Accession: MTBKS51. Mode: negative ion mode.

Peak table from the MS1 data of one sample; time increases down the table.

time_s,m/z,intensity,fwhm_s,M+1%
1014,910.696,2.4e1,5,-
1014,1161.843,2.1e1,6,-
1015,830.608,3.8e1,10,-
1015,713.184,3.0e1,4,-
1015,712.518,2.5e1,4,-
1015,453.329,2.2e1,5,-
1016,889.678,3.2e1,3,-
1016,727.506,3.0e1,3,-
1016,992.704,2.0e1,4,-
1016,846.607,5.0e1,6,-
1016,234.816,2.7e1,10,-
1016,927.658,2.4e1,3,-
1016,891.640,2.2e1,4,-
1016,1089.779,1.9e1,5,-
1016,264.165,1.6e1,5,-
1017,803.586,3.4e1,4,-
1017,132.899,1.8e1,5,-
1017,1050.781,4.4e1,2,-
1017,479.333,3.8e1,7,-
1017,533.453,3.4e1,7,-
1017,1079.796,2.5e1,5,-
1017,1059.744,1.9e1,6,-
1018,993.705,2.4e1,3,79
1018,1093.824,1.9e1,3,-
1018,873.648,4.4e1,4,-
1018,164.832,2.0e1,2,-
1018,1253.875,1.7e1,5,-
1018,865.665,1.2e1,3,-
1019,711.509,4.3e1,6,-
1019,1239.873,2.4e1,7,-
1019,797.583,2.4e1,6,-
1019,932.680,2.3e1,5,-
1019,1131.801,2.1e1,5,-
1019,926.233,1.8e1,4,-
1019,118.897,2.3e1,4,-
1019,816.598,2.0e1,4,-
1020,263.166,5.0e1,9,-
1020,679.400,2.6e1,6,-
1020,1151.835,2.5e1,3,-
1020,668.513,1.7e1,5,-
1020,579.432,1.6e1,6,-
1020,1439.005,1.3e1,7,-
1021,1175.813,2.6e1,5,-
1021,886.684,2.6e1,5,-
1021,627.441,5.0e1,5,-
1021,571.382,4.7e1,4,-
1021,492.103,1.4e1,5,-
1022,790.535,2.3e1,5,-
1022,1140.800,2.1e1,5,-
1022,1211.808,1.2e1,4,-
1022,846.602,4.7e1,9,-
1022,885.664,4.5e1,10,-
1022,925.666,3.9e1,5,-
1022,1117.816,3.5e1,10,-
1022,667.507,3.4e1,7,-
1022,913.676,3.0e1,4,-
1022,801.592,2.9e1,3,-
1022,933.672,2.7e1,5,-
1022,891.677,2.5e1,5,-
1022,733.616,2.3e1,7,-
1022,153.869,2.2e1,9,-
1022,325.183,1.6e1,5,-
1022,1165.830,1.4e1,3,-
1023,873.660,5.0e1,3,-
1023,1078.805,4.3e1,4,-
1023,1148.837,3.6e1,16,110
1023,586.361,3.0e1,3,-
1023,817.585,2.9e1,3,-
1023,992.718,2.6e1,9,-
1023,1124.872,1.3e1,5,-
1023,900.660,4.2e1,13,-
1023,118.901,3.1e1,11,-
1023,132.868,2.8e1,8,-
1023,219.837,2.0e1,3,-
1023,1180.801,1.7e1,6,-
1024,1104.826,2.0e1,5,-
1024,1161.843,3.1e1,3,-
1024,932.689,2.4e1,6,-
1024,510.352,2.0e1,3,-
1024,1176.832,1.7e1,5,-
1024,102.932,1.6e1,3,-
1025,234.816,4.8e1,12,-
1025,991.735,3.2e1,5,-
1025,1007.754,1.9e1,5,-
1026,945.699,3.3e1,2,-
1026,1150.838,3.2e1,4,-
1026,733.587,2.2e1,3,-
1026,910.727,1.8e1,4,-
1026,611.441,1.7e1,6,-
1026,494.094,1.4e1,3,-
1026,761.549,1.5e1,3,-
1027,886.666,3.1e1,4,-
1027,733.456,1.3e1,5,-
1027,805.614,4.4e1,4,-
1027,832.604,3.3e1,8,-
1027,874.650,2.4e1,3,-
1027,796.598,2.3e1,4,-
1027,1036.747,2.3e1,6,-
1027,523.338,2.3e1,4,-
1027,184.864,1.6e1,4,-
1028,113.925,5.1e1,62,-
1028,1077.781,5.1e1,5,86
1028,201.854,3.7e1,9,-
1028,218.823,2.8e1,3,-
1028,992.742,2.0e1,8,-
1028,1141.801,1.9e1,7,-
1028,775.572,3.8e1,6,-
1028,989.725,1.6e1,4,-
1029,1180.845,2.9e1,5,-
1029,815.613,2.6e1,7,-
1029,695.517,2.3e1,5,-
1029,581.255,2.2e1,6,-
1029,496.340,3.8e1,5,-
1029,1147.818,3.8e1,6,-
1029,1137.837,3.4e1,4,-
1029,1439.993,2.5e1,10,-
1029,795.604,2.4e1,4,-
1029,1175.829,2.0e1,4,-
1030,1120.830,4.7e1,10,-
1030,1007.721,3.0e1,5,-
1030,843.615,2.1e1,3,-
1030,1161.838,2.0e1,3,-
1030,176.840,1.5e1,5,-
1030,943.694,3.5e1,6,-
1030,1254.868,2.2e1,4,-
1031,599.384,5.3e1,6,-
1031,904.668,3.4e1,6,-
1031,1019.709,1.9e1,3,-
1031,1049.789,5.3e1,11,-
1031,135.894,5.3e1,19,-
1031,613.428,3.8e1,5,-
1031,1079.786,2.9e1,5,-
1031,939.685,2.4e1,6,-
1031,1022.725,2.0e1,5,-
1031,1140.806,1.6e1,5,-
1031,954.650,1.5e1,5,-
1031,898.661,1.5e1,3,-
1032,485.283,5.0e1,18,-
1032,557.410,4.3e1,4,-
1032,164.837,2.9e1,14,-
1032,877.663,1.8e1,4,-
1032,927.678,1.7e1,4,-
1032,1153.826,1.7e1,5,-
1032,873.659,4.0e1,10,-
1032,406.267,3.6e1,13,-
1032,1091.779,3.2e1,5,-
1032,930.697,3.1e1,5,-
1032,774.576,2.5e1,4,-
1032,1009.743,1.9e1,6,-
1032,965.629,1.5e1,5,-
1033,437.335,4.7e1,13,-
1033,1179.828,3.7e1,11,68
1033,1440.019,3.0e1,8,-
1033,1117.810,2.6e1,3,-
1033,468.320,2.3e1,4,-
1033,1021.737,1.8e1,4,-
1033,627.437,4.9e1,4,-
1033,1065.756,4.8e1,4,-
1033,726.536,3.9e1,6,-
1033,769.435,3.0e1,6,-
1033,668.492,2.5e1,6,-
1033,1011.762,1.2e1,3,-
1034,727.503,4.8e1,4,-
1034,931.667,4.8e1,7,-
1034,981.729,3.5e1,4,-
1034,667.488,3.4e1,5,-
1034,132.866,2.9e1,8,-
1034,164.839,2.8e1,4,-
1034,1161.799,1.8e1,4,-
1034,927.693,1.8e1,8,-
1034,931.683,4.9e1,6,-
1034,773.571,4.1e1,4,-
1034,805.594,3.7e1,10,-
1034,794.400,2.5e1,5,-
1034,796.382,2.1e1,5,-
1034,1073.766,2.0e1,7,-
1034,1053.763,1.4e1,5,-
1035,833.603,2.5e1,9,-
1036,114.932,1.5e1,5,-
1036,795.596,3.0e1,4,80
1036,705.478,3.0e1,6,-
1036,932.649,2.6e1,7,-
1036,729.484,2.0e1,6,-
1036,543.430,1.5e1,8,-
1037,993.710,2.9e1,5,-
1037,703.467,2.2e1,4,-
1037,876.598,1.7e1,4,-
1037,486.285,1.6e1,4,-
1037,120.894,1.2e1,3,-
1037,349.235,2.1e1,4,-
1037,1129.823,1.9e1,3,-
1037,517.430,1.2e1,5,-
1038,859.625,4.7e1,4,-
1038,1047.743,2.0e1,3,-
1038,1163.854,1.6e1,6,-
1038,218.825,3.0e1,4,-
1038,981.736,3.0e1,5,-
1039,1147.838,4.3e1,10,-
1039,943.683,3.1e1,7,-
1039,1059.770,2.6e1,6,-
